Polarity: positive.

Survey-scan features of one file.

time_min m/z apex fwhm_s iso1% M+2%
15.35 672.663 1.5e1 5 - -
15.35 886.573 1.2e1 3 - -
15.35 109.522 1.1e1 16 - -
15.36 632.625 3.3e1 3 - -
15.36 481.325 2.8e1 7 - -
15.36 482.474 2.5e1 4 - -
15.36 658.637 1.9e1 4 - -
15.36 598.639 1.4e1 7 - -
15.36 302.896 1.3e1 3 - -
15.36 124.091 9.1e0 7 - -
15.36 478.451 9.1e0 6 - -
15.36 531.407 9.1e0 4 - -
15.36 552.553 4.7e1 11 58 -
15.36 577.556 2.5e1 3 - -
15.36 671.636 1.6e1 9 - -
15.36 492.467 1.6e1 5 - -
15.36 302.908 1.1e1 6 - -
15.36 570.622 1.1e1 2 - -
15.36 499.516 9.9e0 5 - -
15.37 562.540 5.1e1 9 - -
15.37 565.553 2.7e1 5 - -
15.37 103.961 2.4e1 20 - -
15.37 497.484 2.1e1 7 - -
15.37 635.640 1.8e1 4 - -
15.37 626.665 1.1e1 5 - -
15.37 445.345 9.1e0 7 - -
15.38 522.511 4.7e1 9 - -
15.38 594.603 4.6e1 12 - -
15.38 604.581 3.8e1 3 - -
15.38 457.345 2.1e1 8 - -
15.38 544.491 1.2e1 6 - -
15.38 528.436 9.1e0 5 - -
15.39 560.524 3.0e1 6 - -
15.39 660.642 3.0e1 5 - -
15.39 572.523 2.7e1 4 - -
15.39 535.509 2.3e1 12 - -
15.39 686.665 2.1e1 4 - -
15.39 649.655 1.9e1 3 - -
15.39 466.425 1.8e1 4 - -
15.39 167.991 1.5e1 10 - -
15.40 590.576 3.9e1 7 - -
15.40 568.584 3.7e1 8 - -
15.40 468.455 1.6e1 5 - -
15.40 447.257 1.5e1 4 - -
15.40 125.974 1.3e1 5 - -
15.41 579.562 2.4e1 6 - -
15.41 112.088 1.6e1 9 - -
15.41 183.967 1.3e1 5 - -
15.42 564.555 4.9e1 17 - -
15.42 662.660 2.9e1 4 - -
15.42 567.576 2.7e1 8 - -
15.42 100.961 2.7e1 12 - -
15.42 401.291 2.3e1 5 - -
15.42 607.607 2.1e1 3 - -
15.42 688.669 1.6e1 3 - -
15.42 928.270 1.3e1 4 - -
15.42 501.378 1.2e1 6 - -
15.42 102.080 1.1e1 4 - -
15.42 562.533 4.5e1 4 - -
15.42 600.563 1.9e1 5 - -
15.42 286.912 1.8e1 15 - -
15.42 665.683 1.6e1 4 - -
15.43 622.633 4.5e1 16 - -
15.43 510.507 3.8e1 14 - -
15.43 650.669 2.9e1 4 - -
15.43 482.467 2.6e1 4 - -
15.43 600.550 1.9e1 6 - -
15.43 633.623 1.9e1 4 - -
15.43 241.893 1.7e1 5 - -
15.43 465.271 1.0e1 5 - -
15.43 599.533 1.0e1 6 - -
15.43 497.492 1.0e1 4 - -
15.43 105.961 9.6e0 4 - -
15.44 574.538 3.3e1 9 - -
15.44 470.470 1.7e1 6 - -
15.44 247.886 1.0e1 7 - -
15.44 861.483 9.7e0 12 - -
15.44 716.203 9.2e0 4 - -
15.45 590.567 4.1e1 11 55 -
15.45 509.500 1.2e1 3 - -
15.46 578.565 4.5e1 5 - -
15.46 115.971 3.5e1 5 - -
15.46 690.679 2.9e1 4 - -
15.46 570.483 1.9e1 4 - -
15.46 885.563 1.8e1 4 - -
15.46 730.707 1.1e1 6 - -
15.46 101.967 1.1e1 7 - -
15.47 588.560 4.1e1 17 - -
15.47 101.011 3.1e1 16 - -
15.47 647.636 2.1e1 5 - -
15.47 661.658 1.6e1 6 - -
15.47 601.546 1.6e1 6 - -
15.47 508.279 1.4e1 13 - -
15.47 631.606 1.3e1 4 - -
15.47 339.345 1.0e1 3 - -
15.47 627.584 9.1e0 3 - -
15.47 606.595 5.2e1 10 - -
15.47 536.523 4.3e1 6 - -
15.47 618.605 3.9e1 12 - -
15.47 648.649 3.5e1 15 - -
